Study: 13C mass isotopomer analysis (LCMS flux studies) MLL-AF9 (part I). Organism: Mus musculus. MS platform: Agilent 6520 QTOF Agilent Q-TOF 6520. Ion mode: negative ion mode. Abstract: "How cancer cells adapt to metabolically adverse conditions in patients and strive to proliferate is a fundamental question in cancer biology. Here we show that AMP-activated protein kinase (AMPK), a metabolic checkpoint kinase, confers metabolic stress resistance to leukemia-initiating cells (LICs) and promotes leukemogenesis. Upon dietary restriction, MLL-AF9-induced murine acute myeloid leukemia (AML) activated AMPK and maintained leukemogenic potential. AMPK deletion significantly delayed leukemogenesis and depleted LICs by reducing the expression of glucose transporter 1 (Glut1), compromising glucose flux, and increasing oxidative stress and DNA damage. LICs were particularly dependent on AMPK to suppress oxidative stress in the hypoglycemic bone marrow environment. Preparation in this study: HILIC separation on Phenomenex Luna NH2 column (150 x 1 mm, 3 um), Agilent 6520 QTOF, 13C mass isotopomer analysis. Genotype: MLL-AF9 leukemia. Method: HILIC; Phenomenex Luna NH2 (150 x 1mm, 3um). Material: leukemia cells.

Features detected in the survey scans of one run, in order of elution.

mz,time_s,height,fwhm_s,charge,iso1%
812.539,474,2.1e3,49,-,-
679.458,474,1.7e3,31,1,34
860.523,474,1.6e3,44,-,-
673.483,474,1.4e3,53,-,-
289.061,474,1.4e3,7,-,-
808.519,475,3.9e3,62,-,-
846.649,475,2.3e3,13,-,-
702.537,475,2.0e3,77,-,-
537.506,475,1.8e3,68,-,-
864.644,475,1.5e3,18,-,-
822.556,475,1.4e3,25,1,41
756.520,475,1.3e3,26,-,-
284.159,475,1.3e3,37,-,-
755.537,476,3.0e3,77,-,-
701.511,476,1.8e3,53,-,-
320.125,476,1.7e3,22,-,-
720.492,476,1.4e3,56,1,56
368.243,476,1.4e3,30,-,-
675.473,477,2.7e3,77,-,-
788.527,477,1.7e3,51,1,55
329.092,477,1.4e3,34,-,-
274.049,477,1.3e3,15,-,-
251.103,478,4.2e3,40,-,-
847.615,478,2.4e3,17,-,-
577.489,478,2.0e3,95,-,-
258.920,478,1.9e3,48,-,-
443.233,478,1.4e3,8,-,-
249.975,478,1.3e3,8,-,-
289.057,479,1.6e3,31,-,-
232.923,479,1.6e3,26,-,-
849.646,480,1.6e3,102,-,-
208.934,481,1.4e3,30,-,-
852.606,482,3.1e3,99,-,-
765.561,482,1.5e3,29,-,-
465.156,483,2.8e3,38,-,-
620.477,483,1.5e3,36,-,-
756.530,485,1.4e3,19,-,-
848.639,486,2.1e3,60,-,-
173.092,486,1.8e3,47,-,-
217.118,488,4.2e3,55,-,-
912.569,489,2.4e3,156,-,-
831.571,489,2.1e3,85,-,-
495.187,490,2.2e3,47,-,-
89.024,490,1.3e3,35,-,-
838.528,491,1.8e3,13,-,-
270.975,492,2.6e3,51,-,-
635.524,493,2.8e3,40,-,-
261.056,494,1.4e3,66,-,-
796.908,494,1.3e3,30,-,-
853.605,495,2.1e3,101,1,48
215.069,496,2.6e3,21,-,-
261.057,496,1.6e3,27,-,-
677.462,497,5.0e3,106,-,-
74.024,497,2.8e3,35,-,-
309.081,497,2.5e3,55,-,-
633.517,497,2.0e3,36,-,-
718.458,497,2.0e3,48,-,-
822.576,497,1.3e3,15,-,-
678.456,498,4.0e3,120,-,-
599.238,498,1.9e3,57,-,-
581.146,499,2.3e3,49,-,-
222.014,499,2.3e3,31,-,-
215.073,499,2.0e3,15,-,-
522.112,499,1.8e3,7,-,-
734.522,499,1.5e3,29,-,-
960.571,502,4.5e3,49,1,35
873.570,502,4.2e3,54,1,43
679.459,502,1.8e3,40,-,-
148.991,503,2.2e3,41,-,-
695.177,503,1.4e3,17,-,-
298.988,504,5.9e3,29,-,-
278.113,504,2.4e3,48,-,-
766.535,504,2.0e3,121,1,58
932.555,504,1.6e3,47,-,-
958.570,505,1.9e3,51,-,-
301.039,505,1.5e3,13,-,-
444.236,506,1.3e3,6,-,-
933.552,507,5.5e3,46,1,65
207.068,507,3.1e3,49,-,-
115.020,507,2.5e3,35,-,-
838.508,507,2.2e3,13,-,-
443.234,507,1.6e3,12,-,-
293.034,508,1.7e3,17,-,-
733.488,509,4.4e3,63,-,-
872.577,511,2.6e3,164,-,-
945.513,511,1.5e3,60,-,-
821.564,513,1.8e3,22,-,-
944.513,513,1.4e3,61,-,-
734.515,513,1.3e3,13,-,-
650.462,514,2.9e3,45,1,47
580.076,514,1.3e3,88,-,-
846.632,515,1.8e3,9,-,-
760.505,517,3.4e3,71,-,-
444.242,517,1.5e3,14,-,-
254.960,517,1.5e3,18,-,-
235.181,517,1.3e3,55,-,-
821.554,521,1.7e3,7,-,-
943.509,523,2.3e3,72,-,-
143.107,523,1.9e3,49,-,-
679.467,524,1.5e3,6,-,-
401.108,524,1.3e3,10,-,-
365.055,525,1.6e3,26,-,-
119.035,527,2.5e3,213,-,-
793.535,527,1.8e3,55,-,-
129.040,527,1.6e3,14,-,-
600.498,528,4.1e3,114,1,33
289.059,528,1.5e3,25,-,-
217.008,528,1.5e3,18,-,-
205.017,529,3.3e3,37,-,-
244.130,529,2.0e3,45,-,-
846.635,529,1.8e3,13,-,-
109.040,530,5.4e3,34,-,-
582.253,530,1.6e3,16,1,41
190.070,530,1.3e3,43,-,-
605.292,531,1.8e3,36,1,47
261.055,531,1.5e3,23,-,-
582.260,532,1.4e3,18,1,48
546.279,532,1.3e3,20,-,-
598.499,533,6.1e3,105,-,-
510.319,533,5.5e3,17,1,34
437.266,533,3.9e3,16,1,26
605.295,533,1.7e3,17,1,47
366.137,533,1.3e3,28,-,-
174.087,535,1.8e3,35,-,-
816.563,535,1.4e3,29,-,-
544.268,537,2.8e3,14,-,-
212.024,537,2.0e3,7,-,-
660.557,537,1.9e3,27,-,-
599.247,537,1.7e3,15,-,-
131.082,537,1.4e3,7,-,-
365.135,538,5.1e3,31,-,-
785.516,538,3.3e3,83,-,-
207.067,538,3.2e3,9,-,-
522.282,539,6.0e3,16,1,29
848.638,539,2.2e3,21,-,-
465.149,540,2.9e3,40,-,-
423.091,540,1.5e3,58,-,-
849.626,540,1.5e3,12,-,-
734.515,540,1.3e3,23,-,-
406.158,541,2.4e3,35,-,-
821.568,541,1.8e3,11,-,-
401.112,541,1.6e3,27,-,-
538.312,542,2.4e3,18,1,38
661.540,542,2.1e3,37,-,-
796.530,542,1.7e3,55,-,-
713.186,542,1.6e3,153,-,-
599.239,543,1.8e3,15,-,-
261.054,543,1.7e3,4,-,-
309.108,543,1.4e3,11,-,-
808.551,543,1.4e3,16,-,-
913.581,543,1.3e3,48,-,-
675.474,544,2.7e3,34,-,-
143.106,544,1.9e3,48,-,-
812.539,544,1.9e3,118,-,-
523.106,544,1.3e3,16,-,-
728.549,545,3.7e3,179,-,-
777.562,546,4.8e3,169,-,-
629.279,546,1.8e3,61,-,-
248.043,546,1.3e3,60,-,-
782.553,547,2.4e3,87,-,-
702.521,547,1.5e3,95,-,-
160.062,547,1.5e3,47,-,-
822.578,547,1.4e3,23,-,-
871.572,548,4.0e3,177,-,-
729.557,548,1.8e3,147,-,-
864.647,548,1.6e3,9,-,-
144.868,548,1.3e3,32,-,-
801.565,549,2.6e3,133,-,-
666.595,550,2.0e3,64,-,-
208.933,550,1.4e3,30,-,-
679.460,550,1.3e3,27,-,-
675.490,551,2.6e3,86,-,-
172.957,551,2.2e3,111,-,-
343.160,552,2.4e3,48,-,-
526.313,552,1.9e3,19,-,-
515.278,552,1.6e3,40,-,-
762.541,552,1.4e3,25,-,-
482.289,553,2.2e3,9,-,-
244.133,553,1.7e3,21,-,-
670.613,553,1.5e3,69,-,-
235.180,553,1.4e3,63,-,-
130.047,554,1.7e3,7,-,-
465.157,556,2.8e3,11,-,-
212.022,556,2.5e3,35,-,-
661.532,556,1.9e3,15,-,-
482.286,557,2.1e3,19,1,35
364.150,557,1.8e3,43,-,-
755.549,557,1.4e3,55,1,59
718.472,557,1.4e3,30,-,-
391.284,557,1.3e3,9,-,-
807.567,558,3.0e3,124,-,-
660.547,559,2.4e3,38,-,-
826.592,559,2.3e3,46,-,-
765.550,560,2.6e3,79,-,-
599.231,560,1.4e3,30,-,-
203.102,561,3.2e3,56,-,-
466.125,561,1.6e3,11,-,-
251.103,562,2.1e3,48,-,-
129.089,562,1.7e3,18,-,-
343.163,563,2.2e3,7,-,-
